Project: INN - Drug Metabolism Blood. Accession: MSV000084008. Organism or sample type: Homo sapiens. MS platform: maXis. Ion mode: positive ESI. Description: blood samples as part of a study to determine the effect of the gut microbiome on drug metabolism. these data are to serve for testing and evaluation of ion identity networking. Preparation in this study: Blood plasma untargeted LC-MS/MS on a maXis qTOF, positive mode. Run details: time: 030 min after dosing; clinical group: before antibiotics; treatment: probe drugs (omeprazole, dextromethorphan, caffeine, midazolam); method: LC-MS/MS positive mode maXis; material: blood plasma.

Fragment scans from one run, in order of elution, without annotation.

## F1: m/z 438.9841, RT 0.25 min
s (over 50%) | 403.008
m (10 to 50%) | 381.026, 256.818, 80.946, 404.011, 258.813
w (up to 10%) | 203.054, 198.861, 206.893, 400.929, 222.885, 324.735, 207.019, 196.862, 214.888, 147.110, 261.003, 225.034, 380.864, 260.935

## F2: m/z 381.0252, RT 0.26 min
s (over 50%) | 203.052
m (10 to 50%) | 381.025, 82.945, 199.991, 80.946
w (up to 10%) | 337.036, 255.034, 204.057, 335.026, 198.861, 283.032, 256.824

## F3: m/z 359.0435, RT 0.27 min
s (over 50%) | 359.044
m (10 to 50%) | 269.046, 301.038
w (up to 10%) | 199.989, 204.027, 315.054, 270.058, 255.033, 287.056, 271.066, 226.004, 341.043, 302.039, 202.070, 146.018, 300.940, 145.012, 226.066, 241.016, 218.990, 340.933, 180.008, 313.037, 288.064, 187.054, 332.873, 132.001, 300.012, 126.973, 220.023, 222.043, 303.878, 133.005, 237.016, 257.052, 274.978

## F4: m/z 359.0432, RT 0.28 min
s (over 50%) | 359.042
m (10 to 50%) | 269.049, 301.035
w (up to 10%) | 204.025, 199.991, 287.055, 175.043, 257.047, 255.032, 138.052, 302.041, 272.072, 189.058, 271.076, 202.067, 191.041, 251.023, 339.041, 270.049, 175.833, 315.161, 356.976, 144.982, 170.964, 315.059, 226.001

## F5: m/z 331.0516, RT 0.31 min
s (over 50%) | 331.053
m (10 to 50%) | 287.056, 305.065
w (up to 10%) | 225.055, 243.069, 261.076, 241.056, 199.072, 207.040, 269.045, 213.058, 288.060, 269.019, 209.018, 268.058, 211.040, 215.070, 287.012, 146.011, 306.065, 137.985, 188.045, 199.040, 172.025, 163.055, 227.029, 263.083, 226.053, 286.894, 147.011, 154.002, 249.078, 109.996, 272.226, 200.021, 222.012

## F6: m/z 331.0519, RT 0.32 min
s (over 50%) | 331.051
m (10 to 50%) | 305.070, 287.054, 243.065
w (up to 10%) | 225.051, 207.044, 306.069, 269.037, 279.079, 226.053, 179.060, 227.020, 157.062, 144.038, 243.036, 262.082, 211.037, 177.039, 259.054, 171.991, 132.058, 181.068, 208.048, 223.034, 132.001, 149.060, 136.026, 208.014, 211.069, 183.039, 200.996, 204.052, 211.099, 244.057, 224.892, 251.044

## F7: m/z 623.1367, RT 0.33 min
s (over 50%) | 331.048
m (10 to 50%) | 623.134, 540.006, 332.053, 349.055
w (up to 10%) | 477.991, 393.969, 287.051, 305.063, 558.021, 269.042, 337.062, 475.990, 225.056

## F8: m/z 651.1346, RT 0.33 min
s (over 50%) | 315.079
m (10 to 50%) | 359.041, 651.132, 316.082
w (up to 10%) | 293.095, 269.048, 356.049, 315.034, 357.004, 199.990

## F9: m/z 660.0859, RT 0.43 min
s (over 50%) | 315.080
m (10 to 50%) | 316.089
w (up to 10%) | 337.068

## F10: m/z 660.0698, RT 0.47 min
s (over 50%) | 315.081
m (10 to 50%) | 316.087
w (up to 10%) | 346.003, 527.102, 317.085, 321.093, 368.964, 196.950, 536.430, 381.024, 335.019, 368.996

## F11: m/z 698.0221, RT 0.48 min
s (over 50%) | 315.080
m (10 to 50%) | 698.019, 169.065, 695.097
w (up to 10%) | 351.016, 412.971, 248.148, 623.047, 293.111, 317.081, 133.121, 306.026, 365.978, 499.896, 566.047, 654.034, 355.981, 405.950, 264.990, 437.003, 552.630, 608.038, 696.021, 397.974, 523.067, 622.039, 695.928, 582.965, 505.150, 506.034

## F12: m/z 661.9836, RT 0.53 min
s (over 50%) | 315.080
m (10 to 50%) | 622.036, 316.091, 383.075
w (up to 10%) | 157.005, 374.942, 315.117, 660.092, 660.004, 528.062, 573.106, 403.005, 500.991, 285.887, 371.000

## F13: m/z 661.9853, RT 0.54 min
s (over 50%) | 315.079
m (10 to 50%) | 659.992, 622.056, 368.998, 470.044
w (up to 10%) | 430.020, 439.932, 312.900, 375.074, 495.030, 523.981, 611.442, 269.937, 317.085, 375.002, 582.010, 207.048, 418.983, 502.037, 557.057, 316.087, 603.030, 622.129, 655.810

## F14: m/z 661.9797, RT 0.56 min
s (over 50%) | 315.084
m (10 to 50%) | 622.023
w (up to 10%) | 168.067, 567.988, 316.076, 597.453, 206.027, 468.870, 349.056, 647.084, 569.948, 516.874, 560.977, 618.432, 341.003, 347.016, 375.011, 485.190, 500.957, 338.122, 348.980, 457.005, 368.988, 519.860, 473.954, 599.997, 659.975, 264.982, 333.073

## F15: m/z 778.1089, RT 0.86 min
s (over 50%) | 157.084
m (10 to 50%) | 158.087, 472.842
w (up to 10%) | 525.356, 640.838, 681.825, 159.066, 339.991, 466.699, 512.931, 563.700, 643.996, 460.784, 550.829, 378.019, 554.739, 501.235, 410.847, 682.623, 722.964

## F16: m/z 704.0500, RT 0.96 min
s (over 50%) | 644.017
m (10 to 50%) | 645.010, 643.931
w (up to 10%) | 541.819, 504.823, 634.755, 282.283, 176.068, 376.750, 670.122, 436.071, 578.977, 584.674, 685.950

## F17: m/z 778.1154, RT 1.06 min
s (over 50%) | 157.082
m (10 to 50%) | 669.672, 158.091, 644.000, 510.751, 159.058, 645.030, 159.034, 574.893
w (up to 10%) | 707.498, 739.965, 159.086

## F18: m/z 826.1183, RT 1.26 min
s (over 50%) | 622.026
m (10 to 50%) | 188.072, 644.012, 623.035, 205.096, 800.313, 621.930
w (up to 10%) | 623.071, 735.948, 566.907, 624.865, 642.113, 584.858, 683.916, 711.281, 744.250, 728.671, 745.027, 249.057, 641.930, 624.036, 678.811

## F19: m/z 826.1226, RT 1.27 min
s (over 50%) | 622.028
m (10 to 50%) | 205.099, 644.011, 206.098
w (up to 10%) | 741.939, 249.061, 147.063, 371.015, 203.053, 348.768, 540.009, 581.157

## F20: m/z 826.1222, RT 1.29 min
s (over 50%) | 622.029
m (10 to 50%) | 188.069, 205.094, 623.024
w (up to 10%) | 371.989, 206.105, 642.985, 250.070, 228.082, 644.012, 650.966, 130.066, 621.005, 705.347, 778.776, 354.948, 584.480, 205.055, 765.317

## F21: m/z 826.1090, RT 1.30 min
s (over 50%) | 622.033
m (10 to 50%) | 188.069, 623.036, 205.096
w (up to 10%) | 144.076, 644.014, 249.073, 602.827, 614.809, 227.080, 527.968, 746.913

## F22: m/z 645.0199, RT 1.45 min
s (over 50%) | 522.280, 473.811, 98.997, 500.886, 374.838, 459.913, 549.883
m (10 to 50%) | 594.424

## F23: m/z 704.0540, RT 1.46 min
s (over 50%) | 644.012
m (10 to 50%) | 622.029, 645.014, 644.977
w (up to 10%) | 647.642, 643.864, 643.903, 458.866, 468.921, 537.826, 603.033

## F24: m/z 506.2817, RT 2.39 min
s (over 50%) | 506.282
m (10 to 50%) | 501.779, 159.091, 130.064
w (up to 10%) | 502.294, 288.204, 459.908, 274.963, 501.471, 488.322, 489.299, 271.173, 311.207, 202.130, 423.738, 484.771, 473.248, 459.252, 175.115, 401.293, 416.894, 345.985, 480.280, 502.607, 210.146, 290.991, 412.972, 475.518, 383.230, 460.230, 502.033

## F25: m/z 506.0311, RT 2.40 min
s (over 50%) | 506.031
m (10 to 50%) | 459.247, 288.203, 459.916, 401.286, 129.103, 175.074
w (up to 10%) | 488.320, 502.607, 448.273, 450.823, 488.254, 159.091, 450.255, 462.776, 432.143, 444.269, 455.518, 160.097, 172.055, 216.136, 214.197, 430.724, 482.249, 223.174, 481.263, 501.527, 148.081, 118.058, 180.077, 436.917, 407.275, 488.920, 353.008, 405.074, 489.794

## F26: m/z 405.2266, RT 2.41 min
s (over 50%) | 86.095, 288.206
m (10 to 50%) | 175.118, 173.125, 129.103, 401.295, 175.074, 159.093, 398.223, 366.442, 201.128, 243.063, 288.270, 361.948, 208.958, 299.195, 389.956, 403.181, 357.720, 110.070, 245.167, 185.103, 334.189

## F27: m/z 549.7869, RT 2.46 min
s (over 50%) | 549.790
m (10 to 50%) | 324.146
w (up to 10%) | 110.069, 271.177, 175.119, 296.146, 288.145, 216.101, 185.137, 170.102, 540.227, 224.101, 158.088, 509.297, 541.283, 156.074, 314.211, 489.341, 358.139, 95.048, 146.075, 428.905, 436.190, 308.883, 316.118, 140.016, 217.085, 528.925, 488.314, 199.067, 278.074, 293.013, 496.009, 396.989, 159.085, 229.092

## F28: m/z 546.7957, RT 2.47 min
s (over 50%) | 110.070
m (10 to 50%) | 296.148, 130.067, 541.274, 324.142, 538.053, 537.774, 271.027, 540.782, 526.034, 277.035, 125.028, 316.135, 325.143, 538.282, 216.098, 402.931, 357.134, 436.191, 134.999, 272.167, 115.089, 277.142, 452.714, 297.150, 299.107, 451.259, 528.803, 175.126, 385.134, 375.140, 316.184, 420.984, 468.905, 354.800, 356.091

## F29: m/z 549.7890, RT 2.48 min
s (over 50%) | 549.790
m (10 to 50%) | 110.069
w (up to 10%) | 448.315, 480.785, 293.019, 453.198, 546.956, 225.087, 358.986, 249.061, 170.053, 165.072, 246.109, 297.152, 275.031, 416.731, 490.453, 132.085, 185.040, 312.125, 272.111, 464.935, 534.140, 367.156, 376.180, 531.894, 547.304, 488.350, 489.069, 524.921, 453.947, 498.232, 509.304, 159.087, 427.278, 475.966

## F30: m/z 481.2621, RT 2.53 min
s (over 50%) | 481.263
w (up to 10%) | 479.174, 416.302, 141.069, 414.861, 283.174, 115.087, 463.171, 336.958, 295.091, 400.960, 80.948, 347.148, 477.559, 350.148, 201.127, 120.079, 326.961, 102.055, 315.128, 382.698, 289.138

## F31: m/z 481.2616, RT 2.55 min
s (over 50%) | 481.262
w (up to 10%) | 257.061, 466.741, 459.845, 358.173, 432.783, 438.962, 442.914, 211.099, 395.210, 132.101, 340.389, 270.960, 379.164, 328.826, 265.001, 390.998, 351.061, 368.234, 477.070, 415.155

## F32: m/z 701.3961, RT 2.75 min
s (over 50%) | 644.009
m (10 to 50%) | 701.386
w (up to 10%) | 645.003, 519.750, 617.415, 577.139, 637.029, 637.969, 337.977, 461.807, 665.391, 80.947, 500.910, 265.117, 275.022, 696.873, 394.901, 489.105, 556.570, 569.308, 698.355, 529.085, 584.000

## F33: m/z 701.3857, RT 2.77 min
s (over 50%) | 644.011
m (10 to 50%) | 701.394, 575.568, 558.779
w (up to 10%) | 383.917, 228.103, 645.043, 637.926, 84.080, 597.320, 669.420, 592.217, 380.067, 627.913, 689.904, 584.302, 681.091, 466.893, 594.758, 327.807, 394.904, 594.841, 622.037, 644.304, 534.639, 584.840, 633.362, 660.878, 569.274

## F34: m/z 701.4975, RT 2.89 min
s (over 50%) | 644.009, 701.499
w (up to 10%) | 478.909, 478.762, 134.990, 171.092, 507.115, 668.264, 644.651, 449.037, 646.010, 582.019, 583.714, 404.903, 430.853, 503.872, 559.237, 228.946, 499.930, 618.275, 530.159, 645.032, 642.039, 644.693, 645.002

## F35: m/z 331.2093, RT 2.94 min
s (over 50%) | 331.209
m (10 to 50%) | 272.127
w (up to 10%) | 174.090, 314.088, 146.008, 267.211, 255.116, 241.101, 216.078, 190.986, 313.228, 291.858, 279.145, 303.010, 308.220

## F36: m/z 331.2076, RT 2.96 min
s (over 50%) | 331.206
m (10 to 50%) | 283.108, 263.996, 303.072, 170.221, 174.904, 233.002, 285.029, 235.132
w (up to 10%) | 285.188, 233.884, 187.014, 251.008, 241.093, 122.011

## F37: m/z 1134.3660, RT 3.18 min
s (over 50%) | 366.143, 204.086, 168.064
m (10 to 50%) | 138.053, 274.091, 657.233, 136.074, 120.082, 1130.563, 980.748, 214.072, 1015.193, 1018.824, 1129.222, 1020.925, 980.947, 1011.508, 1021.779, 1069.578, 1029.295, 292.108, 999.976, 159.087, 1130.157, 528.192, 1104.757, 1103.760

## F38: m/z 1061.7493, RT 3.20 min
s (over 50%) | 204.086, 366.138, 274.095
m (10 to 50%) | 1059.605, 138.053, 1059.700, 159.091, 126.056, 292.106, 1059.854, 981.593, 1043.333, 1050.403, 1058.220, 938.523, 245.077, 1013.943, 86.095, 934.720, 129.102, 657.226, 997.862, 228.136, 1011.423, 1058.883, 173.126, 367.136, 1060.155, 144.066, 786.432, 1024.664, 1029.788, 429.134, 821.986, 1028.723, 1059.456

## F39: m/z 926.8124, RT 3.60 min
s (over 50%) | 138.055, 366.136, 274.094, 204.085
m (10 to 50%) | 120.080, 657.234, 86.096, 168.063, 411.212, 913.981, 203.104, 551.302, 103.056, 292.105, 898.072, 186.084, 244.130, 151.037, 173.127, 893.350, 473.272, 923.501
w (up to 10%) | 725.551, 859.033, 870.664, 876.956, 853.324, 895.669, 229.123, 834.183, 899.310, 480.265, 915.040, 245.080, 912.315, 756.246

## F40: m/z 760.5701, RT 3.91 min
s (over 50%) | 184.071
m (10 to 50%) | 185.073, 159.094, 748.374, 476.383
w (up to 10%) | 351.253, 656.694, 740.772, 248.134, 615.325, 312.155, 370.019, 185.949, 296.123, 316.179, 565.042, 569.320, 587.566, 120.083, 300.038, 300.141, 476.191, 237.985, 402.246, 491.595, 278.188, 337.105, 230.124, 243.143, 481.300, 721.824
